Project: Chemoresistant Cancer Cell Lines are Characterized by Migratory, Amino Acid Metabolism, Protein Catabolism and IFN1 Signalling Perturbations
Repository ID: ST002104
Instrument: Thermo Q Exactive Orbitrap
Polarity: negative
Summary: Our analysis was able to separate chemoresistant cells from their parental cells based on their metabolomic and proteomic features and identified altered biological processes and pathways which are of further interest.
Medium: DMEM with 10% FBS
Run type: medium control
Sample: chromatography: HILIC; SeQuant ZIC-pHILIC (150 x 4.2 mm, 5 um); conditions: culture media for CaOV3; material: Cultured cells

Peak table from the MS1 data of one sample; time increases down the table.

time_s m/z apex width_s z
415 114.9360 1.6e6 194 -
415 652.4918 8.7e5 57 -
415 374.7313 8.5e5 49 -
415 484.6477 7.8e5 54 -
415 315.8091 7.6e5 37 -
415 654.4899 7.4e5 54 -
415 656.4886 5.4e5 40 -
415 372.7330 4.7e5 29 -
415 739.4296 4.1e5 19 1
416 494.5912 2.1e6 54 -
416 486.6448 1.9e6 53 -
416 488.6429 1.8e6 56 -
416 285.7986 1.6e6 84 -
416 312.7755 1.6e6 69 -
416 581.5260 1.1e6 32 -
416 585.2028 1.1e6 30 1
416 490.6404 1.1e6 57 -
416 385.2333 7.0e5 21 2
416 404.7420 6.5e5 25 -
416 154.0870 6.0e5 16 -
416 390.6989 5.9e5 45 -
416 585.5219 5.5e5 20 -
416 307.7607 5.2e5 51 -
416 381.2023 4.4e5 45 -
416 308.7937 3.1e5 8 -
416 322.7590 2.8e5 55 -
416 333.0912 2.8e5 19 -
416 572.5590 2.6e5 17 -
417 515.3280 2.2e6 21 1
417 561.5616 2.0e6 72 -
417 301.7665 1.8e6 76 -
417 587.2001 1.4e6 22 -
417 407.6560 1.3e6 28 -
417 203.8687 9.1e5 58 -
417 488.5986 8.5e5 15 -
417 579.5741 7.0e5 42 -
417 556.3237 6.7e5 43 -
417 228.2044 5.6e5 62 -
417 666.5087 5.4e5 7 -
417 481.6289 4.8e5 45 -
417 130.9309 4.7e5 25 -
417 226.8768 3.7e5 51 -
417 465.6619 3.3e5 8 -
417 235.1696 3.0e5 28 -
417 577.5313 2.7e5 16 -
417 238.7560 1.4e6 62 -
417 199.1699 1.2e6 64 -
417 496.5891 1.0e6 25 -
417 583.5238 9.8e5 45 -
417 579.5275 8.3e5 34 -
417 281.0591 8.0e5 10 -
417 527.3434 7.8e5 15 -
417 575.5773 7.3e5 33 -
417 589.1983 4.9e5 32 -
417 670.4569 4.7e5 11 -
417 317.8074 3.9e5 25 -
417 241.2167 3.9e5 54 -
417 581.5711 3.8e5 25 -
417 212.8614 3.7e5 23 -
417 171.1386 3.5e5 32 -
417 193.0502 2.6e5 9 -
418 107.9337 2.0e6 321 -
418 395.7144 1.9e6 63 -
418 392.6971 1.2e6 51 -
418 287.7968 7.5e5 79 -
418 171.1023 7.0e5 18 -
418 297.8163 6.9e5 62 -
418 294.7982 6.7e5 53 -
418 238.1081 6.5e5 41 -
418 390.7258 6.4e5 23 -
418 299.7957 5.9e5 39 -
418 487.3048 5.8e5 11 -
418 143.1074 5.3e5 35 -
418 319.7596 4.4e5 13 -
418 743.4242 4.1e5 23 -
418 843.6181 2.9e5 9 -
418 757.4371 2.8e5 16 -
418 674.4542 2.7e5 35 -
419 181.9913 7.6e5 6 -
419 753.5101 5.2e5 12 -
419 219.8639 4.9e5 39 -
419 221.8617 4.7e5 20 -
419 228.8290 4.4e5 24 -
419 741.4246 4.4e5 19 -
419 392.7239 4.2e5 26 -
419 453.2061 3.7e5 14 -
419 388.7478 3.6e5 59 -
419 551.2695 3.4e5 5 -
419 479.6584 3.0e5 40 -
420 242.1863 2.2e6 5 -
420 448.3062 1.3e6 10 1
420 110.0244 1.1e6 5 -
420 301.7938 6.8e5 45 -
420 549.2704 5.6e5 14 -
420 174.0226 3.3e5 5 -
420 91.0218 3.2e5 12 -
420 321.7570 3.1e5 17 -
421 241.9957 1.7e6 5 2
421 283.8005 1.2e6 131 -
421 149.0604 1.1e6 6 -
421 241.0719 7.7e5 7 -
421 134.0067 6.6e5 5 -
421 672.4556 5.6e5 25 -
421 142.0506 5.5e5 5 -
421 376.7291 5.4e5 56 -
421 514.2842 5.2e5 5 -
421 406.7397 4.8e5 23 -
421 230.8269 4.6e5 27 -
421 164.0349 4.5e5 5 -
421 388.7266 4.2e5 5 -
421 495.6725 4.1e5 10 -
421 303.7918 3.4e5 35 -
421 431.1338 3.3e5 7 -
421 309.1723 2.7e5 11 -
422 447.1281 1.1e6 5 -
422 131.0711 9.8e5 6 -
422 137.0275 9.2e5 4 -
422 288.1558 8.6e5 6 -
422 151.0067 7.6e5 4 -
422 157.0865 7.0e5 8 -
422 242.9940 6.0e5 7 -
422 287.1607 5.3e5 6 -
422 189.1128 4.7e5 5 -
422 272.1392 4.6e5 4 -
422 142.0996 4.6e5 5 -
422 285.2067 3.9e5 5 -
422 176.0712 3.8e5 16 -
422 306.7647 3.0e5 17 -
423 323.1061 1.8e6 5 -
423 299.1128 1.1e6 5 -
423 165.0553 8.2e5 5 -
423 823.3935 7.5e5 5 -
423 226.0172 7.3e5 6 -
423 159.0658 5.6e5 6 -
423 272.1240 4.7e5 6 -
423 173.0814 4.6e5 5 -
423 372.1552 4.6e5 5 -
423 235.1189 4.0e5 6 -
423 135.9706 2.7e5 19 -
424 1031.5509 1.6e6 5 1
424 579.2153 1.1e6 4 -
424 237.1240 1.0e6 24 -
424 115.0397 8.4e5 4 -
424 193.0066 8.3e5 5 -
424 464.3012 6.8e5 5 -
424 407.2790 6.4e5 5 -
424 185.0816 5.3e5 6 -
424 89.9408 4.7e5 16 -
424 381.7439 4.7e5 14 -
424 209.0927 4.5e5 4 -
424 213.0762 4.3e5 7 -
424 456.6614 2.7e5 42 -
425 157.0502 2.1e6 5 -
425 241.1190 2.1e6 4 -
425 414.9694 1.6e6 6 1
425 724.1305 1.6e6 4 -
425 769.0252 1.5e6 5 1
425 156.0663 1.4e6 3 -
425 155.0346 1.1e6 5 -
425 190.0504 9.6e5 5 -
425 409.2352 9.2e5 6 -
425 159.1023 7.9e5 5 -
425 143.0710 7.6e5 5 -
425 88.2624 7.6e5 4 -
425 273.1317 7.3e5 4 -
425 375.0298 7.2e5 7 -
425 379.7462 6.6e5 8 -
425 275.1031 6.6e5 4 -
425 231.5887 6.4e5 4 -
425 185.0451 5.9e5 5 -
425 225.5436 5.6e5 4 -
425 247.0279 5.1e5 4 -
425 105.0013 4.9e5 5 -
425 199.0606 4.1e5 7 -
425 187.0244 3.9e5 4 -
425 221.7888 3.7e5 9 -
425 564.1357 3.5e5 7 -
425 213.8379 3.4e5 7 -
425 127.0762 3.3e5 5 -
425 187.0972 3.0e5 10 -
425 170.0818 2.7e5 8 -
425 187.0607 2.6e5 8 -
426 211.0577 2.4e6 4 -
426 238.0717 1.8e6 4 -
426 134.0608 1.7e6 4 -
426 241.0826 1.7e6 5 -
426 423.1222 1.4e6 3 -
426 526.1863 1.3e6 5 -
426 255.1129 1.2e6 4 -
426 129.0554 1.1e6 7 -
426 144.0451 1.0e6 4 -
426 245.0924 9.2e5 4 -
426 357.0616 8.6e5 4 -
426 450.9461 8.6e5 6 -
426 452.9435 8.2e5 5 -
426 595.1354 6.9e5 4 -
426 435.2501 6.3e5 8 -
426 99.0449 6.2e5 3 -
426 194.9208 5.6e5 5 -
426 298.1897 5.5e5 6 -
